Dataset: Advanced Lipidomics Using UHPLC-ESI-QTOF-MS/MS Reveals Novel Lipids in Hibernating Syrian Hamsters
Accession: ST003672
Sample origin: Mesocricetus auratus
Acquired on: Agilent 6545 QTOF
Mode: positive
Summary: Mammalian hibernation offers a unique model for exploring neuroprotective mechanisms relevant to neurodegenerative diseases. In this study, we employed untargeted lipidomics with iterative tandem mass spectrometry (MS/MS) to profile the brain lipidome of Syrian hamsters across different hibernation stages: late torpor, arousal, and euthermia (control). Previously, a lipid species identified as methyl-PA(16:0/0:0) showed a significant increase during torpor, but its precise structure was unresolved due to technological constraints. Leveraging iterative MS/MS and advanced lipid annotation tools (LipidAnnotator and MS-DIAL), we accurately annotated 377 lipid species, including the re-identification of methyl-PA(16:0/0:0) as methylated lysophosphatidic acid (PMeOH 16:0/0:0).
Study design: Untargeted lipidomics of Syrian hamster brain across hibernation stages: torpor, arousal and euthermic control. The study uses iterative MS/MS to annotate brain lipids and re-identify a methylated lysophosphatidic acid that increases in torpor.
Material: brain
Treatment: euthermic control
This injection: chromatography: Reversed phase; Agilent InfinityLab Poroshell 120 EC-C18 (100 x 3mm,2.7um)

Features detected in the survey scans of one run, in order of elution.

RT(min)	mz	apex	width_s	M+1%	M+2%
16.43	639.613	5.4e2	19	-	-
16.45	226.988	1.2e3	8	-	-
16.45	240.154	7.2e2	84	-	-
16.45	392.354	5.9e2	25	-	-
16.45	895.850	5.9e2	18	-	-
16.45	270.967	5.8e2	51	-	-
16.45	571.430	5.7e2	8	-	-
16.45	170.998	5.7e2	10	-	-
16.45	810.971	5.1e2	38	-	-
16.48	234.185	1.4e3	329	-	-
16.48	416.373	6.7e2	88	-	-
16.48	440.358	6.3e2	81	-	-
16.48	361.223	5.6e2	20	-	-
16.48	632.993	5.5e2	15	-	-
16.50	305.303	3.3e3	424	-	-
16.50	168.150	6.2e2	17	-	-
16.50	528.411	6.0e2	44	-	-
16.50	214.011	5.4e2	22	-	-
16.52	154.141	7.8e2	250	-	-
16.52	506.960	5.9e2	15	-	-
16.52	496.984	5.6e2	37	-	-
16.52	726.997	5.4e2	41	-	-
16.52	484.411	5.1e2	23	-	-
16.53	184.133	5.4e2	26	-	-
16.57	179.118	6.3e2	16	-	-
16.57	355.033	6.2e2	21	-	-
16.57	436.383	5.1e2	26	-	-
16.58	126.111	2.9e3	371	-	-
16.58	400.378	5.1e2	8	-	-
16.60	171.157	2.2e3	369	-	-
16.60	199.187	8.9e2	131	-	-
16.60	797.016	6.1e2	197	-	-
16.60	273.185	5.3e2	4	-	-
16.60	829.001	5.1e2	7	-	-
16.62	165.138	9.2e2	81	-	-
16.62	227.218	6.0e2	39	-	-
16.62	343.131	5.5e2	24	-	-
16.62	284.180	5.3e2	49	-	-
16.63	313.024	1.1e3	259	-	-
16.65	114.111	1.9e3	382	-	-
16.65	110.084	1.0e3	20	-	-
16.65	623.012	7.2e2	296	-	-
16.67	465.030	8.2e2	306	-	-
16.67	137.107	6.0e2	28	-	-
16.67	224.212	5.9e2	11	-	-
16.67	214.983	5.7e2	18	-	-
16.68	187.031	5.9e2	6	-	-
16.68	240.154	5.9e2	33	-	-
16.68	571.429	5.6e2	21	-	-
16.70	505.387	4.1e3	423	-	-
16.70	428.376	1.1e3	319	-	-
16.70	162.113	6.6e2	36	-	-
16.70	697.652	5.6e2	50	-	-
16.70	474.995	5.3e2	8	-	-
16.72	155.154	4.2e3	376	-	-
16.72	101.060	7.5e2	43	-	-
16.72	214.012	6.6e2	11	-	-
16.72	549.972	5.9e2	158	-	-
16.73	241.040	3.0e3	348	-	-
16.73	285.030	1.1e3	341	-	-
16.73	296.295	8.4e2	244	-	-
16.73	199.187	8.2e2	50	-	-
16.73	673.026	6.9e2	188	75	-
16.73	553.371	6.5e2	17	-	-
16.75	167.964	6.9e2	97	-	-
16.75	251.185	5.7e2	45	-	-
16.75	528.410	5.5e2	26	-	-
16.75	702.971	5.2e2	41	-	-
16.77	126.128	2.7e3	368	-	-
16.77	172.115	1.2e3	154	-	-
16.77	177.013	5.8e2	21	-	-
16.77	321.227	5.7e2	20	-	-
16.78	157.170	2.5e3	416	-	-
16.78	372.322	8.8e2	274	-	-
16.78	732.546	8.7e2	341	-	-
16.78	604.977	5.2e2	7	-	-
16.80	866.799	5.5e2	34	-	-
16.82	409.000	5.8e2	12	-	-
16.82	351.037	5.4e2	9	-	-
16.83	484.384	7.3e2	30	-	-
16.83	300.290	6.7e2	30	-	-
16.83	351.195	6.2e2	30	-	-
16.83	166.123	5.7e2	33	-	-
16.83	850.987	5.7e2	41	-	-
16.83	123.092	5.7e2	66	-	-
16.85	934.880	5.3e2	21	-	-
16.85	246.952	5.2e2	33	-	-
16.87	271.973	9.3e2	329	-	-
16.87	976.909	7.1e2	26	-	-
16.87	538.947	5.2e2	25	-	-
16.87	270.997	5.1e2	10	-	-
16.87	612.555	5.1e2	8	-	-
16.88	168.150	7.0e2	28	-	-
16.88	1001.922	6.8e2	23	78	-
16.92	929.792	3.4e3	10	73	29
16.92	215.983	6.6e2	34	-	-
16.92	280.996	5.6e2	13	-	-
16.93	913.819	3.4e3	10	68	26
16.93	371.163	1.7e3	357	-	-
16.93	144.102	6.4e2	40	-	-
16.93	109.101	5.6e2	14	-	-
16.93	334.223	5.5e2	30	-	-
16.93	436.385	5.1e2	15	-	-
16.95	120.984	7.3e2	71	-	-
16.97	228.196	7.7e2	97	-	-
16.97	283.012	7.1e2	95	-	-
16.97	800.974	6.9e2	205	-	-
16.97	457.289	5.3e2	52	-	-
16.97	810.970	5.2e2	21	-	-
16.97	179.035	5.2e2	9	-	-
16.98	522.953	7.2e2	247	-	-
16.98	528.437	5.8e2	20	-	-
17.00	128.126	1.4e3	8	-	-
17.00	379.282	5.5e2	18	-	-
17.02	256.977	9.5e2	337	-	-
17.02	550.628	6.4e2	116	-	-
17.02	759.652	5.8e2	77	-	-
17.02	443.012	5.2e2	40	-	-
17.03	242.007	1.2e3	335	-	-
17.03	298.963	7.3e2	14	-	-
17.03	542.427	7.2e2	14	-	-
17.03	136.112	6.6e2	34	-	-
17.03	381.340	5.8e2	80	-	-
17.03	214.012	5.2e2	13	-	-
17.03	474.993	5.1e2	14	-	-
17.05	283.175	2.8e3	488	-	-
17.05	198.993	1.4e3	201	-	-
17.05	463.317	1.2e3	358	-	-
17.05	975.906	9.0e2	30	-	-
17.05	333.299	5.7e2	9	-	-
17.07	269.035	2.8e3	343	-	-
17.07	696.438	6.6e2	60	-	-
17.07	256.300	5.9e2	104	-	-
17.07	760.578	5.5e2	10	-	-
17.08	838.769	6.0e2	21	-	-
17.08	238.987	5.9e2	10	-	-
17.08	430.293	5.8e2	36	-	-
17.10	660.990	1.1e3	333	-	-
17.10	813.010	7.5e2	274	-	-
17.10	109.101	5.9e2	11	-	-
17.10	416.373	5.9e2	64	-	-
17.10	533.977	5.6e2	18	-	-
17.12	325.228	1.0e3	346	-	-
17.12	142.158	6.7e2	63	-	-
17.12	150.127	6.3e2	52	-	-
17.12	227.217	5.1e2	20	-	-
17.13	169.170	1.6e3	163	-	-
17.13	110.084	8.2e2	9	-	-
17.13	697.650	5.6e2	28	-	-
17.15	128.125	1.6e3	7	-	-
17.15	393.007	7.9e2	22	-	-
17.15	465.332	6.9e2	80	-	-
17.15	823.750	6.2e2	17	-	-
17.15	571.430	5.7e2	26	-	-
17.15	893.828	5.3e2	30	-	-
17.15	620.952	5.3e2	33	-	-
17.15	726.997	5.2e2	33	-	-
17.17	349.020	6.7e2	55	-	-
17.17	585.445	6.0e2	27	-	-
17.17	137.108	5.6e2	25	-	-
17.17	358.367	5.6e2	28	-	-
17.18	240.154	8.5e2	4	-	-
17.20	776.572	6.6e2	58	-	-
17.20	101.060	5.7e2	18	-	-
17.20	439.147	5.6e2	85	-	-
17.22	116.107	7.4e2	61	-	-
17.22	923.881	5.9e2	26	-	-
17.22	383.028	5.6e2	27	-	-
17.22	538.398	5.1e2	11	-	-
17.22	167.117	5.1e2	11	-	-
17.23	355.033	6.0e2	39	-	-
17.23	162.113	5.8e2	10	-	-
17.23	508.456	5.3e2	21	-	-
17.25	361.224	5.4e2	35	-	-
17.25	270.968	5.4e2	47	-	-
17.27	963.905	2.1e3	25	74	37
17.27	177.014	6.8e2	16	-	-
17.27	157.975	6.2e2	12	-	-
17.28	943.813	5.4e2	9	-	-
17.28	528.410	5.2e2	10	-	-
17.30	922.876	1.1e3	27	-	-
17.30	329.018	6.6e2	91	-	-
17.30	168.147	6.1e2	14	-	-
17.30	270.315	5.5e2	17	-	-
17.30	737.541	5.4e2	8	-	-
17.30	200.988	5.2e2	7	-	-
17.32	103.956	7.1e2	12	-	-
17.32	617.006	5.3e2	17	-	-
17.35	227.214	7.0e2	9	-	-
17.35	409.002	6.8e2	35	-	-
17.35	392.355	5.6e2	64	-	-
17.37	131.162	1.3e3	126	-	-
17.37	226.988	1.3e3	10	-	-
17.37	183.186	5.8e2	11	-	-
17.38	318.279	7.0e2	102	-	-
17.38	496.983	6.3e2	49	-	-
17.38	300.289	6.0e2	41	-	-
17.38	214.012	5.6e2	16	-	-
17.40	924.014	9.9e2	281	-	-
17.40	989.922	9.4e2	25	60	-
